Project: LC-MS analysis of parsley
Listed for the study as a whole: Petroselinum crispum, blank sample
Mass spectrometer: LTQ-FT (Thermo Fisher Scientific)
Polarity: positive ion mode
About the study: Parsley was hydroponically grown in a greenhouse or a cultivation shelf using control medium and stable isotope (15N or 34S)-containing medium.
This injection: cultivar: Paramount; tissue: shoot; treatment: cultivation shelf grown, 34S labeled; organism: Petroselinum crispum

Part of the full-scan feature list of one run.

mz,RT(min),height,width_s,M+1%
471.2157,83.35,1.9e5,30,25
886.5486,83.39,1.9e5,17,45
454.2921,83.43,2.9e6,24,23
907.5828,83.43,2.0e5,19,43
343.2270,84.08,4.6e5,21,23
248.2010,85.78,3.1e5,23,16
301.1070,85.91,3.4e5,22,17
480.3086,85.91,2.3e5,36,23
233.0446,85.94,1.4e5,25,10
271.0963,86.88,1.0e6,27,15
203.0338,86.88,5.5e5,27,8
568.1451,86.88,1.7e5,22,70
496.3388,88.75,4.2e6,38,23
991.6791,88.75,3.6e5,26,52
522.3568,89.56,2.6e5,35,28
373.1781,90.26,1.5e5,26,18
618.4288,91.51,4.1e5,26,43
583.4163,91.51,2.9e5,18,42
601.4273,91.51,2.4e5,21,44
522.3563,92.25,4.8e5,52,28
618.4278,93.85,4.8e5,30,40
617.4222,93.85,2.9e5,40,-
583.4168,93.85,2.4e5,23,41
635.4330,93.85,2.2e5,43,41
486.3445,94.10,1.9e5,20,22
423.2756,94.10,1.8e5,20,23
645.4030,94.65,2.2e5,36,38
663.4141,94.65,1.5e5,39,36
698.4493,94.69,7.1e5,42,39
719.3800,94.69,3.7e5,47,39
501.3595,94.77,1.6e5,36,29
617.4223,95.13,2.5e5,84,-
635.4332,95.13,1.5e5,50,39
393.2048,95.34,2.9e5,25,23
409.1788,95.34,2.3e5,22,22
353.2117,95.38,4.5e5,25,23
371.2225,95.38,3.8e5,22,24
583.4170,95.62,1.6e5,28,41
618.4280,95.67,4.4e5,33,38
698.4510,96.31,1.4e5,31,39
1067.5741,96.84,1.8e5,29,160
473.3641,97.05,1.9e5,24,30
655.3815,98.77,1.6e5,67,37
618.4266,98.85,1.5e5,46,11
599.4114,98.89,1.0e6,60,45
938.5702,99.01,5.5e5,28,57
903.5337,99.01,2.4e5,24,53
960.5040,99.01,1.5e5,26,21
617.4188,99.05,4.4e5,60,-
615.4063,99.16,1.9e6,43,49
633.4189,99.16,2.9e5,45,41
671.3757,99.16,1.9e5,45,39
581.4019,99.40,4.0e5,62,41
959.4995,99.64,3.4e5,29,56
794.5111,99.64,1.6e5,19,36
601.4240,99.92,1.8e5,29,10
583.4174,99.96,2.9e5,24,41
960.5039,100.21,1.7e5,14,18
618.4302,100.36,4.5e5,14,-
619.4369,100.36,4.0e5,14,26
726.4836,100.40,3.2e5,21,39
747.4142,100.40,1.6e5,18,27
794.5110,100.44,2.0e5,12,33
600.4194,100.59,2.6e5,21,-
619.4355,100.90,1.0e6,14,31
618.4294,100.94,1.3e6,16,-
601.4274,100.94,3.0e5,14,32
617.4238,100.94,2.2e5,16,-
610.1876,101.09,3.2e5,42,52
936.6698,101.17,1.9e5,48,46
780.5309,101.32,2.1e5,12,41
745.4935,101.32,1.6e5,9,35
618.4290,101.40,1.1e6,21,58
666.6067,101.40,4.0e5,21,51
643.5907,101.40,2.6e5,21,44
744.5095,101.88,2.8e5,15,41
583.4390,101.96,1.8e5,17,34
780.5302,102.00,3.0e5,17,43
801.4604,102.00,1.7e5,17,37
778.5155,102.04,2.0e5,17,39
866.5491,102.32,2.7e5,26,53
553.2983,102.32,1.7e5,12,31
401.2858,102.40,1.5e5,14,26
607.2584,102.48,3.9e5,12,37
522.3606,102.76,2.5e5,14,31
491.3180,102.76,2.3e5,12,30
529.2745,102.76,2.1e5,14,29
513.3005,102.76,1.5e5,12,24
555.3133,102.84,3.1e5,12,39
563.2684,102.92,3.0e5,15,34
639.4083,103.20,3.2e5,22,39
655.3820,103.23,7.8e5,22,42
616.4151,103.23,6.6e5,18,-
617.4223,103.27,3.4e6,20,41
615.4089,103.27,9.8e5,53,-
601.4216,103.56,1.7e6,49,16
599.4092,103.84,1.6e7,47,44
565.4086,103.94,3.8e5,40,38
435.2927,103.94,2.2e5,40,23
583.4187,103.97,6.9e5,44,43
